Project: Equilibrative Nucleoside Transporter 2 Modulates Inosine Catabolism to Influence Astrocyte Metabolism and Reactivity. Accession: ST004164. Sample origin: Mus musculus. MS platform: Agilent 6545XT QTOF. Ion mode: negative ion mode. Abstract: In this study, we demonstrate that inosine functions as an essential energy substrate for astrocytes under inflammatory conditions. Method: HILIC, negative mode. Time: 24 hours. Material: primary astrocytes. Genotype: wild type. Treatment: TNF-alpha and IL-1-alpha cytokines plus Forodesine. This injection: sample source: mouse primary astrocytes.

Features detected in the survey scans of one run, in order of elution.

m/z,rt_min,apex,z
136.9,0.22,2.5e2,-
122.0,0.25,3.2e2,-
69.0,0.26,2.7e2,-
80.9,0.28,3.2e2,-
234.0,0.35,2.9e2,-
99.0,0.49,3.4e2,-
80.9,0.56,2.7e2,-
73.0,0.57,3.5e2,-
117.0,0.58,3.3e2,-
136.9,0.59,2.9e2,-
122.0,0.60,3.0e2,-
99.0,0.60,3.4e2,-
80.9,0.69,3.1e2,-
99.0,0.77,2.9e2,-
102.0,1.08,3.5e2,-
217.0,1.44,3.4e2,-
261.0,1.52,3.3e2,-
255.2,1.57,2.9e2,-
255.2,1.81,2.9e2,-
128.1,1.87,3.0e2,-
232.9,1.89,3.3e2,-
223.0,2.13,3.0e2,-
175.1,2.14,3.3e2,-
117.0,2.33,3.0e2,-
201.0,2.36,3.2e2,-
329.1,2.37,3.5e2,-
255.2,2.47,2.8e2,-
257.9,2.50,3.1e2,-
201.0,2.53,2.7e2,-
74.0,2.57,2.7e2,-
73.0,2.63,2.4e2,-
122.0,2.79,2.6e2,-
287.0,2.98,3.4e2,-
257.9,3.03,2.7e2,-
146.0,3.06,2.5e2,-
202.0,3.13,3.4e2,-
840.7,3.32,3.5e2,-
903.7,3.34,3.0e2,-
885.8,3.35,3.6e2,-
1081.7,3.35,2.5e2,-
